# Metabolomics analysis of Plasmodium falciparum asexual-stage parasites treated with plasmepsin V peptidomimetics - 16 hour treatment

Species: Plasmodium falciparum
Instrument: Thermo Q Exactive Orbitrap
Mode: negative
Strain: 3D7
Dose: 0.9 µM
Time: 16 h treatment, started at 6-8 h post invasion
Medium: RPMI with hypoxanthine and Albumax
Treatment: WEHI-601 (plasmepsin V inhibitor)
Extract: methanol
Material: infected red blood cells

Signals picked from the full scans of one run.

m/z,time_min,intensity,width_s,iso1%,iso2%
195.081,13.67,1.2e5,9,-,-
163.061,13.67,1.2e5,17,-,-
231.099,13.67,9.1e4,20,-,-
253.010,13.69,1.1e5,11,-,-
195.017,13.69,9.8e4,5,-,-
312.963,13.69,8.6e4,9,-,-
292.961,13.69,7.6e4,10,-,-
278.983,13.69,7.3e4,4,-,-
270.981,13.69,6.8e4,8,-,-
330.935,13.69,6.3e4,9,-,-
918.114,13.69,5.9e4,5,-,-
437.084,13.69,5.5e4,5,-,-
793.995,13.69,4.7e4,7,-,-
294.958,13.69,4.5e4,9,-,-
257.001,13.70,1.4e5,8,-,-
268.984,13.70,1.3e5,10,-,-
314.960,13.70,7.2e4,6,-,-
386.896,13.70,5.5e4,8,-,-
219.006,13.70,5.4e4,9,-,-
347.120,13.72,7.3e4,9,-,-
385.116,13.73,7.9e4,12,-,-
488.236,13.73,7.4e4,17,-,-
328.938,13.73,6.1e4,9,-,-
292.978,13.75,2.2e5,11,-,-
290.981,13.77,2.8e5,10,-,-
195.087,13.77,1.1e5,9,-,-
195.021,13.77,1.1e5,7,-,-
89.024,13.77,7.8e4,46,-,-
422.873,13.77,6.8e4,10,-,-
275.007,13.77,4.9e4,13,-,-
162.839,13.78,2.8e5,7,-,-
399.128,13.78,2.2e5,10,12,41
221.050,13.78,1.9e5,16,-,-
366.911,13.78,1.8e5,10,-,-
364.914,13.78,1.6e5,10,-,-
348.940,13.78,1.5e5,9,-,-
350.938,13.78,1.5e5,8,-,-
166.861,13.78,1.3e5,15,-,-
171.006,13.78,9.8e4,17,-,-
424.870,13.78,8.9e4,8,-,-
440.843,13.78,7.5e4,10,-,-
298.752,13.78,7.4e4,11,-,-
438.846,13.78,6.4e4,5,-,-
426.867,13.78,5.2e4,6,-,-
152.884,13.78,4.9e4,9,-,-
318.096,13.80,2.4e5,15,12,-
217.083,13.80,1.9e5,7,-,-
217.007,13.80,1.3e5,12,-,-
430.043,13.80,1.0e5,11,-,-
226.817,13.80,9.2e4,8,-,-
368.908,13.80,8.8e4,8,-,-
487.233,13.80,7.8e4,19,-,-
294.976,13.80,6.0e4,11,-,-
333.013,13.80,5.2e4,10,-,-
371.137,13.81,6.0e4,16,-,-
442.841,13.81,6.0e4,9,-,-
471.105,13.83,2.0e5,15,14,-
292.073,13.83,1.4e5,12,-,-
219.068,13.83,1.3e5,9,-,-
219.010,13.83,9.9e4,6,-,-
320.718,13.83,9.6e4,15,-,-
96.976,13.83,9.0e4,17,-,-
168.858,13.84,1.6e5,15,-,-
507.082,13.84,1.5e5,11,-,-
300.749,13.84,1.3e5,14,-,-
265.033,13.84,1.2e5,10,-,-
96.963,13.84,1.0e5,9,-,-
374.682,13.84,7.7e4,6,-,-
242.080,13.84,6.7e4,10,-,-
304.744,13.84,4.8e4,10,-,-
318.720,13.86,2.1e5,14,-,-
248.054,13.86,1.8e5,24,-,-
189.088,13.86,1.5e5,18,-,-
302.746,13.86,1.1e5,11,-,-
219.024,13.86,9.6e4,8,-,-
321.987,13.86,9.2e4,6,-,-
196.064,13.86,7.5e4,22,-,-
412.032,13.86,6.6e4,9,-,-
376.680,13.86,5.8e4,8,-,-
651.143,13.86,5.7e4,9,-,-
233.155,13.86,5.0e4,10,-,-
316.723,13.88,2.6e5,14,-,-
228.064,13.88,1.1e5,9,-,-
285.046,13.88,9.6e4,9,-,-
244.788,13.88,9.3e4,13,-,-
135.895,13.88,7.8e4,27,-,-
96.922,13.88,6.8e4,8,-,-
395.919,13.88,6.1e4,7,-,-
393.922,13.88,5.9e4,8,-,-
98.973,13.89,1.5e5,13,-,-
314.726,13.89,1.5e5,10,-,-
406.630,13.89,1.1e5,9,-,-
240.793,13.89,1.1e5,14,-,-
319.990,13.89,9.4e4,11,-,-
207.068,13.89,7.8e4,5,-,-
392.653,13.89,7.6e4,13,-,-
509.080,13.89,6.4e4,10,-,-
357.088,13.89,6.0e4,8,-,-
540.518,13.89,5.9e4,4,-,-
193.018,13.89,5.6e4,11,-,-
